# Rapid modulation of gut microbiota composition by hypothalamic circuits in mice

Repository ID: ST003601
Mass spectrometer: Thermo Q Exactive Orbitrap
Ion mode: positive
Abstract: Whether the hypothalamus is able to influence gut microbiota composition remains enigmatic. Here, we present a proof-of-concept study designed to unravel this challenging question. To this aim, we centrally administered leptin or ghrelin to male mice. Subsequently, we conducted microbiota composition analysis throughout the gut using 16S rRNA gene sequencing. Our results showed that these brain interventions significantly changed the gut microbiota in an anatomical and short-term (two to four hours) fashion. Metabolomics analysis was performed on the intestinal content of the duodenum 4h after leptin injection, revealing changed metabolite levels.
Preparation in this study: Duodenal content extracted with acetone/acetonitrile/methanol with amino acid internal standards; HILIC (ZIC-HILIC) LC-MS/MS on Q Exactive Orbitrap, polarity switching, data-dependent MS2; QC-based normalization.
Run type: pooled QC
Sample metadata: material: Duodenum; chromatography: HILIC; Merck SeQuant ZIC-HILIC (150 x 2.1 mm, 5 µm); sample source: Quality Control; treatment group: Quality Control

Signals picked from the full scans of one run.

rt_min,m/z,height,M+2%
5.62,438.3208,2.0e5,-
5.62,147.1148,1.9e5,-
5.62,340.2477,1.2e5,-
5.62,330.2637,1.1e5,-
5.62,472.2771,8.9e4,-
5.62,133.3296,7.7e4,-
5.62,515.3515,5.3e4,-
5.62,152.0584,5.3e4,-
5.62,123.0916,4.0e4,-
5.62,209.1284,3.4e4,-
5.62,169.1334,3.2e4,-
5.62,135.0916,3.0e4,-
5.62,228.1341,2.6e4,-
5.67,118.0864,1.0e6,-
5.67,498.3243,5.8e5,-
5.67,414.2846,1.8e5,-
5.67,158.1176,1.2e5,-
5.67,357.2129,9.1e4,-
5.67,416.3005,8.2e4,-
5.67,402.3209,4.5e4,-
5.67,196.1332,4.4e4,-
5.67,387.2236,3.7e4,-
5.73,533.3586,2.2e5,-
5.73,179.1179,2.8e4,-
5.78,842.6262,7.0e4,-
5.78,228.1593,6.4e4,-
5.84,137.0458,5.0e5,-
5.84,316.2478,4.8e5,-
5.84,174.1488,3.4e5,-
5.84,114.1277,3.3e5,-
5.84,190.0974,3.2e5,-
5.84,593.3335,2.3e5,-
5.84,206.0480,2.2e5,-
5.84,492.1860,2.0e5,-
5.84,190.0498,1.9e5,-
5.84,410.1045,1.4e5,-
5.84,130.1226,5.8e4,-
5.84,126.0209,3.2e4,-
5.84,81.0490,2.5e4,-
5.89,519.3097,3.3e5,-
5.89,264.1591,2.8e5,-
5.89,206.1174,4.3e4,-
5.89,771.3796,3.5e4,-
5.89,251.0695,3.4e4,-
5.95,116.1069,4.5e5,-
5.95,88.1104,4.5e5,-
5.95,60.0447,3.7e5,-
5.95,83.0806,2.5e5,-
5.95,231.1701,6.8e4,-
5.95,130.5333,2.7e4,-
6.01,84.0574,7.4e5,-
6.01,496.2723,5.7e5,-
6.01,548.3361,5.3e5,-
6.01,97.0634,3.0e4,-
6.06,506.2780,1.3e6,-
6.06,529.2940,6.7e5,-
6.06,408.3105,2.5e5,-
6.06,654.3814,2.2e5,-
6.06,124.0869,1.8e5,-
6.06,512.2676,9.0e4,-
6.06,182.0811,5.1e4,-
6.06,154.0610,4.5e4,-
6.06,167.1178,4.2e4,-
6.06,126.0913,3.2e4,-
6.12,118.0862,1.4e6,-
6.12,116.0706,7.7e5,-
6.12,314.2321,7.2e5,-
6.12,79.0291,4.7e5,-
6.12,71.0856,4.0e5,-
6.12,391.1969,2.9e5,-
6.12,410.2896,2.4e5,-
6.12,182.9851,2.1e5,-
6.12,329.1814,1.4e5,-
6.12,412.3055,1.3e5,-
6.12,112.1120,1.2e5,-
6.12,141.1134,1.1e5,-
6.12,555.3133,1.1e5,-
6.12,547.3050,9.4e4,-
6.12,194.1175,8.4e4,-
6.12,106.0526,8.0e4,-
6.12,322.1758,7.5e4,-
6.12,123.0854,7.1e4,-
6.12,718.5370,6.9e4,-
6.12,110.0600,6.7e4,-
6.12,96.0443,6.1e4,-
6.12,95.0635,5.9e4,-
6.12,143.1179,5.0e4,-
6.12,69.0448,4.8e4,-
6.12,151.0964,4.8e4,-
6.12,194.1288,3.8e4,-
6.12,130.0612,3.8e4,-
6.12,517.3313,3.8e4,-
6.12,520.3323,3.4e4,-
6.12,105.0739,3.0e4,-
6.12,161.0919,2.8e4,-
6.12,138.0662,2.4e4,-
6.12,158.0924,2.4e4,-
6.17,130.1590,1.3e6,-
6.17,386.2896,1.1e6,-
6.17,72.0808,5.1e5,-
6.17,458.3475,3.3e5,-
6.17,67.0418,3.0e5,-
6.17,450.2846,2.2e5,-
6.17,302.2322,2.0e5,-
6.17,145.1335,1.8e5,-
6.17,312.2165,1.6e5,-
6.17,343.1971,1.5e5,-
6.17,205.0817,1.3e5,-
6.17,654.3450,1.2e5,-
6.17,300.2163,9.7e4,-
6.17,388.2688,9.1e4,-
6.17,370.2582,8.9e4,-
6.17,400.3415,8.6e4,-
6.17,647.3349,8.1e4,-
6.17,316.2225,7.5e4,-
6.17,414.3212,7.4e4,-
6.17,444.3683,6.7e4,-
6.17,424.3419,6.5e4,-
6.17,786.5990,5.2e4,-
6.17,227.1389,4.2e4,-
6.17,551.3542,3.8e4,-
6.17,154.0974,3.3e4,-
6.17,109.0223,3.1e4,-
6.17,355.3397,3.1e4,-
6.17,62.0369,2.4e4,-
6.22,328.3206,1.4e6,-
6.22,384.2740,1.1e6,-
6.22,158.1539,9.0e5,-
6.22,60.0447,5.4e5,-
6.22,574.3134,1.3e5,-
6.22,298.2010,1.3e5,-
6.22,310.3098,8.3e4,-
6.22,228.1956,5.7e4,-
6.22,97.0760,5.7e4,-
6.22,168.1230,4.2e4,-
6.22,186.1851,3.4e4,-
6.22,243.1700,3.4e4,-
6.22,73.0761,3.1e4,-
6.22,318.2998,3.0e4,-
6.22,152.0818,2.8e4,-
6.22,183.1128,2.5e4,-
6.28,761.3020,2.8e5,-
6.28,250.1436,1.6e5,-
6.28,248.1312,1.5e5,-
6.28,382.2581,1.1e5,-
6.28,125.1073,6.0e4,-
6.28,226.1437,3.7e4,-
6.28,222.1486,3.2e4,-
6.28,131.5335,3.1e4,-
6.33,142.1226,7.1e5,-
6.33,72.0808,4.8e5,-
6.33,286.2009,4.1e5,-
6.33,476.3014,2.3e5,-
6.33,83.0396,2.3e5,-
6.33,182.0924,3.5e4,-
6.39,358.2583,8.5e5,-
6.39,166.0723,7.3e5,-
6.39,274.2010,7.2e5,-
6.39,230.1748,6.2e5,-
6.39,282.2787,5.9e5,-
6.39,200.1644,4.0e5,-
6.39,180.1018,1.7e5,-
6.39,213.1232,1.4e5,-
6.39,216.1017,1.3e5,-
6.39,350.2069,1.3e5,-
6.39,172.1331,1.3e5,-
6.39,217.1335,1.2e5,-
6.39,696.4161,8.7e4,-
6.39,374.2072,6.1e4,-
6.44,428.3004,1.5e6,-
6.44,402.2845,7.2e5,-
6.44,218.1134,5.7e5,-
6.44,774.5424,5.6e5,-
6.44,298.2738,4.7e5,-
6.44,442.3523,3.5e5,-
6.44,74.0601,2.7e5,-
6.44,398.2897,2.6e5,-
6.44,804.5899,1.9e5,-
6.44,142.0863,1.8e5,-
6.44,201.0869,1.7e5,-
6.44,92.0022,1.7e5,-
6.44,184.0637,1.4e5,-
6.44,416.3367,1.2e5,-
6.44,547.3409,1.1e5,-
6.44,330.2380,1.1e5,-
6.44,356.2427,1.0e5,-
6.44,280.2632,9.8e4,-
6.44,471.3539,9.6e4,-
6.44,412.2690,6.9e4,-
6.44,159.1240,4.1e4,-
6.44,137.0709,2.9e4,-
6.44,313.2733,2.5e4,-
6.44,75.0553,2.4e4,-
6.50,83.0576,8.3e5,-
6.50,224.0950,5.1e5,-
6.50,83.0400,4.2e5,-
6.50,780.5886,3.7e5,-
6.50,144.1382,1.5e5,-
6.50,288.2896,4.3e4,-
6.50,176.1134,2.5e4,-
